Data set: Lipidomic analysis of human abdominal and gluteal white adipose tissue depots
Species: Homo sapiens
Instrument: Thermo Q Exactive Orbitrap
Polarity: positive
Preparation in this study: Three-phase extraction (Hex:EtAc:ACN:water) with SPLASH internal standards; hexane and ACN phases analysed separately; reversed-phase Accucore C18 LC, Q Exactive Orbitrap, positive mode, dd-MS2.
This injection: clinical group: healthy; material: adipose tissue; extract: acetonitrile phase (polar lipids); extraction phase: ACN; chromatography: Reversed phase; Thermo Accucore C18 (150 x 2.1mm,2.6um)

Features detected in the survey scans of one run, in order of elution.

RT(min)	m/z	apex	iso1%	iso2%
17.49	551.505	5.0e4	-	-
17.49	335.221	4.8e4	-	-
17.53	790.694	3.0e5	53	24
17.53	795.650	2.3e5	52	-
17.53	319.226	4.9e4	-	-
17.58	712.647	3.4e5	47	-
17.58	717.602	2.6e5	49	-
17.58	553.461	6.7e4	-	-
17.58	527.406	4.9e4	-	-
17.58	432.333	4.6e4	-	-
17.62	764.678	5.2e5	50	15
17.62	769.634	4.0e5	58	15
17.62	785.610	7.0e4	-	-
17.62	818.719	6.6e4	-	-
17.62	796.740	4.8e4	-	-
17.62	429.374	4.8e4	-	-
17.62	337.217	4.6e4	-	-
17.66	821.665	1.9e5	59	-
17.66	582.864	5.8e4	-	-
17.71	773.548	5.1e4	-	-
17.71	312.254	5.1e4	-	-
17.71	834.243	4.2e4	-	-
17.75	291.195	5.3e4	-	-
17.75	483.983	5.0e4	-	-
17.75	270.316	4.8e4	-	-
17.75	502.412	4.4e4	-	-
17.80	885.676	1.1e5	-	-
17.80	880.720	9.7e4	-	-
17.80	454.867	5.0e4	-	-
17.84	1129.320	5.0e5	103	65
17.84	1128.319	4.4e5	-	-
17.84	731.618	7.0e4	-	-
17.84	479.108	5.7e4	-	-
17.84	255.196	4.9e4	-	-
17.89	541.452	5.6e4	-	-
17.89	453.167	4.9e4	-	-
17.89	516.391	4.9e4	-	-
17.93	842.725	1.1e5	-	-
17.93	847.679	1.0e5	-	-
17.93	893.802	5.7e4	-	-
17.93	400.829	4.8e4	-	-
17.93	366.110	4.6e4	-	-
17.97	757.634	1.2e5	-	-
17.97	753.681	6.0e4	-	-
17.97	687.203	5.7e4	-	-
17.97	269.175	4.8e4	-	-
17.97	527.406	4.5e4	-	-
17.97	746.565	4.2e4	-	-
18.02	306.243	5.4e4	-	-
18.02	295.213	5.3e4	-	-
18.02	688.523	5.1e4	-	-
18.02	271.190	4.5e4	-	-
18.06	894.757	8.5e4	-	-
18.06	899.713	6.8e4	-	-
18.06	353.269	5.8e4	-	-
18.06	427.247	5.7e4	-	-
18.06	478.180	5.1e4	-	-
18.06	363.294	5.0e4	-	-
18.06	409.273	4.9e4	-	-
18.11	575.849	4.8e4	-	-
18.11	629.099	4.4e4	-	-
18.15	825.776	5.2e4	-	-
18.15	494.832	5.0e4	-	-
18.15	406.954	4.8e4	-	-
18.15	894.810	4.2e4	-	-
18.20	726.663	9.2e4	-	-
18.20	483.648	5.3e4	-	-
18.20	758.637	5.3e4	-	-
18.20	429.844	4.9e4	-	-
18.24	752.678	1.3e5	-	-
18.24	701.411	5.1e4	-	-
18.24	476.907	4.6e4	-	-
18.24	504.321	4.5e4	-	-
18.24	356.290	4.3e4	-	-
18.28	333.335	4.9e4	-	-
18.33	778.694	1.3e5	56	-
18.33	783.650	1.1e5	53	-
18.33	845.802	5.1e4	-	-
18.37	809.666	7.1e4	-	-
18.37	873.696	4.9e4	-	-
18.42	804.710	7.6e4	-	-
18.42	261.078	4.2e4	-	-
18.46	356.389	5.4e4	-	-
18.46	922.772	5.4e4	-	-
18.46	626.537	4.5e4	-	-
18.51	752.793	4.8e4	-	-
18.51	852.800	4.3e4	-	-
18.55	370.296	5.5e4	-	-
18.55	550.418	4.8e4	-	-
18.59	846.750	1.5e5	-	-
18.59	787.623	1.5e5	-	-
18.59	255.979	5.4e4	-	-
18.64	839.655	1.9e5	52	-
18.64	294.241	5.0e4	-	-
18.68	593.443	6.4e4	-	-
18.68	267.159	5.7e4	-	-
18.68	584.527	5.4e4	-	-
18.68	601.525	4.8e4	-	-
18.68	282.280	4.7e4	-	-
18.73	844.741	5.8e5	59	-
18.73	849.697	4.7e5	58	18
18.73	813.640	1.7e5	60	-
18.73	866.674	6.6e4	-	-
18.73	659.516	6.1e4	-	-
18.77	740.678	6.2e5	49	16
18.77	745.634	4.7e5	49	16
18.77	872.768	9.4e4	-	-
18.77	251.164	5.9e4	-	-
18.77	432.920	5.1e4	-	-
18.77	670.564	4.5e4	-	-
18.82	551.505	6.1e4	-	-
18.82	478.180	5.1e4	-	-
18.86	773.549	4.8e4	-	-
18.91	896.771	5.1e5	64	22
18.91	901.728	4.8e5	60	18
18.91	917.703	1.2e5	-	-
18.91	514.877	8.6e4	-	-
18.91	406.954	5.0e4	-	-
18.91	432.333	5.0e4	-	-
18.95	270.215	5.5e4	-	-
18.99	527.406	5.1e4	-	-
18.99	426.219	5.0e4	-	-
18.99	699.798	4.9e4	-	-
18.99	588.554	4.8e4	-	-
18.99	481.286	4.6e4	-	-
19.04	427.247	5.9e4	-	-
19.04	626.538	5.2e4	-	-
19.08	870.758	4.7e5	55	-
19.08	875.712	4.0e5	63	20
19.08	891.686	9.3e4	-	-
19.13	877.807	4.8e4	-	-
19.17	1142.371	3.1e5	114	-
19.17	838.701	6.9e4	-	-
19.17	429.845	5.6e4	-	-
19.22	445.637	6.4e4	-	-
19.22	852.800	5.1e4	-	-
19.26	832.741	1.3e5	71	-
19.26	654.569	5.7e4	-	-
19.26	470.334	5.0e4	-	-
19.26	282.280	5.0e4	-	-
19.30	754.694	1.5e5	62	-
19.30	812.685	1.3e5	-	-
19.30	863.713	6.3e4	-	-
19.35	759.649	1.7e5	45	-
19.35	837.695	1.2e5	-	-
19.35	421.890	5.2e4	-	-
19.35	335.221	5.2e4	-	-
19.39	780.710	3.0e5	57	-
19.39	785.665	2.6e5	58	-
19.39	858.758	7.8e4	-	-
19.44	811.681	2.4e5	-	-
19.48	806.725	2.9e5	58	-
19.48	927.743	1.1e5	66	65
19.48	261.093	5.1e4	-	-
19.53	922.788	1.2e5	-	-
19.53	261.077	5.4e4	-	-
19.53	670.564	4.8e4	-	-
19.57	378.901	9.8e4	-	-
19.57	417.302	6.5e4	-	-
19.57	761.222	4.7e4	-	-
19.57	251.164	4.7e4	-	-
19.61	924.789	7.6e4	-	-
19.61	453.167	6.1e4	-	-
19.66	842.673	2.0e5	45	-
19.66	672.527	5.8e4	-	-
19.66	372.167	5.8e4	-	-
19.66	698.595	4.8e4	-	-
19.66	402.825	4.6e4	-	-
19.70	683.602	1.6e5	40	-
19.70	728.660	1.3e5	-	-
19.70	721.555	1.2e5	-	-
19.70	877.804	7.2e4	-	-
19.70	893.801	6.6e4	-	-
19.70	271.190	5.8e4	-	-
19.70	406.954	4.8e4	-	-
19.75	867.685	5.9e5	59	20
19.75	919.717	3.4e5	58	-
19.75	815.654	3.3e5	53	-
19.75	926.820	1.3e5	-	-
19.75	629.556	5.8e4	-	-
19.75	298.246	4.3e4	-	-
19.79	532.883	5.9e4	-	-
19.79	264.929	4.6e4	-	-
19.84	425.136	1.5e5	-	-
19.84	396.908	5.7e4	-	-
19.84	358.855	5.7e4	-	-
19.84	687.203	5.5e4	-	-
19.88	893.701	5.3e5	58	26
19.88	841.670	4.3e5	-	-
19.88	901.803	1.6e5	-	-
19.88	561.111	7.9e4	-	-
19.88	582.864	5.7e4	-	-
19.97	478.180	5.6e4	-	-
20.01	761.590	5.3e4	-	-
20.01	629.098	4.8e4	-	-
20.06	287.222	6.6e4	-	-
20.06	282.280	6.4e4	-	-
20.06	584.526	6.1e4	-	-
20.06	314.278	6.0e4	-	-
20.06	659.516	5.0e4	-	-
